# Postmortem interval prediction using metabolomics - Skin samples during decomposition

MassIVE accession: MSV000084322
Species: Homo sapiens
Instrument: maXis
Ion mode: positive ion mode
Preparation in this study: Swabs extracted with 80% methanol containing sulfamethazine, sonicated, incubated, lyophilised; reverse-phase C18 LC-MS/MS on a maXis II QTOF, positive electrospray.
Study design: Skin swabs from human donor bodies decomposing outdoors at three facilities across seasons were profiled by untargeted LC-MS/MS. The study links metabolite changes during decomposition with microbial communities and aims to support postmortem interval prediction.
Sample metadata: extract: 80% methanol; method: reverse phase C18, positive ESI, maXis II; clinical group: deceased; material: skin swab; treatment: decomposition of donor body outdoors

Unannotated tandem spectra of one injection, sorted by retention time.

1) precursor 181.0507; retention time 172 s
> 20 %: m/z 100.0451 155.0723 156.0353 163.1115 166.0695 177.9739

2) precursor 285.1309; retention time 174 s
> 20 %: m/z 285.1329
5–20 %: m/z 93.0582 97.0585 99.0448 101.0462 105.0310 155.0773 157.1012 167.0311 172.1835 178.1515 178.9951 185.0946 211.0816 225.1152 227.1357 233.0776 233.1172 241.0645 241.1559 247.2471 248.1376 249.1509 260.9933 261.0947 263.1048 265.0082 265.2083 265.2555 266.1476 267.1147 283.1506
≤ 5 %: m/z 212.0824 228.0849 265.1064 265.1730

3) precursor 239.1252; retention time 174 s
> 20 %: m/z 105.0369 163.0777 239.1235
5–20 %: m/z 95.0904 104.9957 117.0940 153.0388 163.0273 175.1135 179.1022 181.0380 181.0691 183.1006 185.1334 197.1226 219.0894 220.0719 221.1493 229.0460 230.0532
≤ 5 %: m/z 160.8982 226.1639

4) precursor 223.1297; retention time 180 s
> 20 %: m/z 223.1298
5–20 %: m/z 83.0545 102.0882 123.0787 125.0959 162.0302 205.1173 219.0853
≤ 5 %: m/z 177.0438

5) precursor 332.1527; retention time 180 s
> 20 %: m/z 149.0628 150.0611
5–20 %: m/z 105.0305 121.0310 121.0635 125.0546 127.1119 133.0601 149.0330 181.0466 203.0864 207.9812 209.0648 217.0751 223.0509 225.0623 227.0897 229.0153 240.1689 242.9583 243.0252 245.1032 247.1894 248.0220 257.1158 259.1792 261.1598 277.1671 285.0496 287.1175 294.1677 313.1531 313.2088 315.0859 315.1328 330.1938

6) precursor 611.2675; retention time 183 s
> 20 %: m/z 107.0514 181.0393 187.1010 267.1073 267.1596 268.1752 281.1163 281.1541 297.1415 297.1661 299.1589 300.1796 307.1486 313.0822 317.1721 318.1589 318.1800 337.0906 365.1369 365.1760 367.2104
5–20 %: m/z 193.1280 203.1067 235.1029 239.1953 282.1466 295.1565 305.1117 305.1428 308.1424 317.1271 325.1838 341.1977 360.0939 369.2320 385.2347

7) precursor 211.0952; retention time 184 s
> 20 %: m/z 105.0349 149.0573 211.0924
5–20 %: m/z 150.0700 178.0627 181.0474 193.1150
≤ 5 %: m/z 95.0874 107.0445 107.0863 120.0836 123.0439 123.0715 126.0486 128.1176 143.9946 147.0740 149.0254 150.0502 151.0671 153.0780 157.0955 162.0002 167.1122 175.0971 175.1118 177.0556 185.1192

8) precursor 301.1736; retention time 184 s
> 20 %: m/z 105.0467 119.0858 129.0474 129.0654 130.0527 133.0991 137.0973 139.0776 146.9419 147.0760 153.0508 155.1028 168.0789 171.0579 172.0391 172.1377 186.1396 239.2053 242.0599 243.0419 245.0696 263.1589 267.1236 267.1496 283.1681 284.1442
5–20 %: m/z 141.0984 143.1088 154.1152 167.1330 183.0786 187.1005 227.0789 241.1365 245.1399 299.1411

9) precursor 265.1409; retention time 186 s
> 20 %: m/z 265.1400
5–20 %: m/z 209.1201 249.1490
≤ 5 %: m/z 97.0645 104.0902 121.1088 134.9018 135.0410 145.0978 163.0840 167.1103 179.0613 181.0578 181.1189 191.1116 192.0784 195.0545 201.1239 203.0658 206.0762 207.1392 213.1214 218.0928 223.1204 225.1384 231.1235 234.1303 236.1350 245.0735 246.1489 247.1506 248.0801 248.1966 249.1083 263.1124 263.2277

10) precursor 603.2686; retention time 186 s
> 20 %: m/z 227.0596 245.0664 263.0775 415.1683
5–20 %: m/z 209.0468 261.1011 291.1201 365.1342 415.0766 416.1679 417.1694 433.1738
≤ 5 %: m/z 163.0361 181.0514 226.0125 251.1414 255.0644 259.0939 259.1733 264.0785 265.0608 265.0979 281.0916 286.0989 289.1455 297.1377 309.1167 337.1092 365.0806 366.1404 367.1877 395.1929 417.1275 419.1825 433.1379 434.1996

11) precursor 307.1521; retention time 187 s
> 20 %: m/z 307.1498
≤ 5 %: m/z 98.9790 99.1002 121.1006 122.9912 123.0860 127.0309 135.0787 145.0473 155.0845 169.0699 169.1066 175.0789 177.0898 179.0491 183.0912 194.0653 205.0772 210.1038 218.1217 220.1231 232.1014 245.0885 249.1496 260.1118 261.1935 263.0845 265.1365 283.1576 285.0862 287.1330 289.1013 289.1455 290.1591 305.1182 305.1420

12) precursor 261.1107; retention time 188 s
> 20 %: m/z 261.1118
5–20 %: m/z 225.1511 226.1508
≤ 5 %: m/z 99.0789 108.0739 113.0982 118.1037 133.0932 143.0687 161.0737 171.0805 206.1632 207.1317 214.0891 214.1457 214.8164 218.1052 224.1087 224.1527 225.0872 247.1317 248.1078 256.0625
